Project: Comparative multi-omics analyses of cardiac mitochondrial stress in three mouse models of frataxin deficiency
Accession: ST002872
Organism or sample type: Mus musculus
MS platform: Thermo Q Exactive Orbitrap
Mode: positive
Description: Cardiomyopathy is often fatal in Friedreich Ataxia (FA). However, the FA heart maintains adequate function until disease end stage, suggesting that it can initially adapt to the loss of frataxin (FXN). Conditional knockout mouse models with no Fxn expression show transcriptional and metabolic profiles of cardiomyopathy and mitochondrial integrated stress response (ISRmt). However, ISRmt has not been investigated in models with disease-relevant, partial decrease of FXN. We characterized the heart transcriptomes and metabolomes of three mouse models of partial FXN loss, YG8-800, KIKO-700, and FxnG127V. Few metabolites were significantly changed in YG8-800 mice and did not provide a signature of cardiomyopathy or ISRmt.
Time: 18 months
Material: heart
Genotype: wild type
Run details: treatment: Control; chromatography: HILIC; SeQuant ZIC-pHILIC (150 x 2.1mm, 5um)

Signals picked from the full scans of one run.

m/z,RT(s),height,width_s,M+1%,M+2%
112.087,493,2.1e5,47,-,-
94.065,493,1.2e5,20,-,-
252.144,493,9.3e4,11,14,-
146.165,493,8.4e4,50,-,-
207.081,493,3.7e4,12,-,-
206.102,493,3.6e4,9,-,-
261.120,493,3.0e4,27,-,-
144.982,495,1.2e5,72,-,-
229.173,495,3.2e4,60,-,-
206.046,496,2.1e5,11,7,-
228.027,496,1.3e5,11,-,-
249.082,496,7.6e4,11,-,-
271.063,496,4.3e4,10,-,-
262.091,496,3.7e4,12,-,-
393.297,496,3.6e4,21,36,-
100.039,496,3.2e4,73,-,-
137.071,497,8.0e4,35,-,-
172.116,497,6.4e4,68,-,-
109.076,497,3.5e4,65,-,-
145.097,497,3.4e4,17,-,-
152.070,498,1.3e5,12,-,-
103.086,498,1.1e5,48,-,-
219.134,498,1.0e5,11,-,-
118.081,498,7.6e4,10,-,-
405.199,498,5.3e4,22,-,-
153.066,498,3.7e4,29,-,-
118.092,498,3.6e4,10,-,-
231.134,498,3.5e4,34,-,-
156.077,498,3.3e4,26,-,-
126.102,498,2.9e4,19,-,-
301.142,498,2.9e4,6,-,-
215.139,500,2.3e5,11,12,-
146.081,500,3.6e4,55,-,-
202.042,500,3.0e4,7,-,-
128.082,500,2.9e4,49,-,-
241.103,501,1.9e5,10,15,14
162.050,501,1.8e5,9,-,-
263.085,501,1.5e5,14,16,17
159.113,501,9.1e4,20,-,-
129.066,501,4.4e4,70,-,-
361.119,501,3.9e4,9,-,-
140.001,501,3.6e4,78,-,-
222.059,501,3.3e4,7,-,-
320.142,501,3.0e4,5,-,-
416.161,501,2.8e4,5,-,-
277.089,502,3.3e5,9,10,10
192.074,502,2.2e5,10,10,-
148.114,502,1.5e5,6,-,-
304.061,502,7.7e4,14,-,-
171.090,502,4.0e4,9,-,-
156.102,502,3.4e4,11,-,-
305.134,502,3.4e4,9,-,-
244.053,502,3.3e4,11,-,-
247.093,502,3.2e4,14,-,-
250.051,503,1.6e5,15,-,-
235.080,503,7.1e4,31,-,-
113.071,503,6.8e4,66,-,-
327.158,503,6.8e4,9,-,-
214.056,503,5.4e4,10,-,-
122.096,503,4.6e4,88,-,-
208.069,503,4.0e4,10,-,-
131.081,503,3.2e4,61,-,-
242.151,503,2.8e4,12,-,-
186.087,505,4.8e5,9,9,-
70.065,505,3.2e5,7,3,-
104.102,505,1.7e5,14,-,-
104.100,505,6.4e4,14,-,-
227.099,505,5.2e4,9,-,-
337.121,505,3.5e4,7,-,-
149.060,505,3.4e4,87,-,-
143.118,505,3.0e4,53,-,-
152.056,506,3.4e5,12,8,6
322.054,506,2.6e5,10,12,8
239.087,506,1.7e5,10,12,17
117.067,506,9.6e4,10,-,-
161.092,506,6.7e4,9,-,-
218.113,506,6.0e4,11,-,-
170.081,506,5.8e4,11,-,-
328.062,506,4.2e4,10,-,-
167.055,506,3.6e4,27,-,-
159.099,506,3.5e4,71,-,-
179.054,506,3.0e4,32,-,-
245.012,506,2.9e4,7,-,-
284.098,507,4.2e5,12,9,-
157.097,507,7.3e4,14,-,-
198.087,507,5.0e4,9,-,-
220.043,507,4.7e4,9,-,-
347.107,507,3.3e4,11,-,-
110.060,507,3.0e4,73,-,-
174.149,508,2.2e5,12,13,-
148.114,508,2.1e5,15,12,-
261.069,508,1.1e5,11,-,-
97.076,508,4.1e4,78,-,-
185.059,508,2.9e4,83,-,-
219.098,510,8.4e4,11,-,-
172.133,510,8.0e4,14,-,-
302.046,510,5.9e4,10,-,-
758.219,510,3.0e4,21,-,-
164.067,511,6.8e4,17,-,-
241.079,511,6.7e4,11,-,-
143.081,511,5.7e4,40,-,-
136.112,511,4.2e4,77,-,-
346.110,511,3.4e4,9,-,-
164.092,511,3.1e4,6,-,-
124.076,512,2.5e5,16,14,-
235.066,512,1.0e5,11,-,-
197.980,512,4.4e4,9,-,-
979.751,512,3.5e4,10,-,-
979.805,512,3.2e4,11,-,-
292.102,512,2.9e4,6,-,-
164.074,513,2.0e5,14,-,-
147.047,513,1.3e5,12,-,-
231.170,513,8.3e4,14,-,-
257.048,513,6.7e4,6,-,-
274.092,513,5.3e4,7,-,-
324.128,513,4.6e4,11,-,-
270.202,513,4.0e4,7,-,-
107.070,513,3.2e4,72,-,-
267.136,515,1.2e5,15,-,-
147.117,515,6.2e4,16,-,-
192.944,515,4.1e4,11,-,-
189.970,515,3.2e4,9,-,-
72.080,516,2.3e5,7,-,-
332.254,516,2.1e5,10,20,-
128.070,516,8.4e4,211,-,-
148.993,516,8.1e4,15,-,-
191.102,517,2.8e5,10,-,-
107.967,517,2.0e5,15,-,-
142.086,517,2.0e5,12,-,-
70.065,517,1.9e5,10,-,-
207.078,517,1.3e5,33,-,-
209.052,517,1.0e5,11,-,-
319.054,517,7.6e4,15,-,-
253.067,517,7.2e4,7,-,-
144.102,517,6.6e4,15,-,-
226.073,517,6.5e4,12,-,-
224.088,517,6.2e4,10,-,-
158.117,517,6.1e4,6,-,-
182.048,517,5.3e4,10,-,-
120.065,517,5.2e4,16,-,-
214.996,517,4.4e4,7,-,-
208.025,517,3.5e4,21,-,-
223.042,517,3.5e4,17,-,-
389.344,518,7.0e4,21,-,-
174.013,518,6.6e4,6,-,-
267.110,518,6.4e4,7,-,-
207.081,518,6.1e4,23,-,-
304.175,518,5.8e4,51,-,-
125.083,518,5.7e4,9,-,-
215.040,518,3.1e4,7,-,-
190.144,520,1.9e5,10,-,-
242.115,520,1.1e5,11,-,-
258.991,520,7.9e4,9,-,-
141.066,520,7.7e4,11,-,-
369.212,520,7.4e4,12,-,-
202.055,520,4.5e4,14,-,-
222.055,521,1.9e5,31,-,-
197.059,521,1.3e5,9,-,-
392.148,522,9.6e4,9,-,-
197.004,522,7.1e4,10,-,-
206.027,523,2.4e5,52,-,-
86.096,523,1.8e5,11,-,-
173.092,523,9.4e4,6,-,-
100.112,523,7.2e4,84,-,-
275.090,523,4.9e4,4,-,-
247.004,524,2.6e5,42,-,-
124.024,524,1.5e5,87,-,-
146.081,524,1.4e5,11,-,-
329.006,524,1.3e5,16,-,-
189.123,524,1.1e5,9,-,-
160.123,526,4.8e5,15,-,-
162.088,526,1.4e5,20,-,-
390.259,526,1.1e5,6,-,-
227.069,526,7.8e4,33,-,-
316.067,526,6.6e4,17,-,-
144.927,526,6.5e4,56,-,-
160.121,527,2.6e5,9,-,-
162.100,528,3.1e5,12,-,-
160.112,528,2.6e5,5,-,-
162.098,528,2.5e5,10,-,-
162.091,528,2.2e5,7,-,-
160.149,528,1.7e5,7,-,-
316.079,528,7.8e4,9,-,-
160.089,528,5.5e4,10,-,-
83.049,528,4.2e4,15,-,-
122.081,529,4.0e5,13,-,-
343.233,529,1.5e5,10,-,-
506.304,530,1.7e5,6,-,-
200.068,530,1.4e5,13,-,-
307.222,530,1.1e5,4,-,-
162.615,530,8.5e4,11,-,-
345.199,532,2.4e5,7,-,-
101.060,532,1.5e5,11,-,-
285.129,532,1.3e5,11,-,-
305.243,532,1.1e5,6,-,-
244.102,532,9.9e4,5,-,-
125.021,532,4.9e4,11,-,-
85.028,532,4.9e4,11,-,-
123.041,532,3.7e4,13,-,-
162.613,532,3.5e4,9,-,-
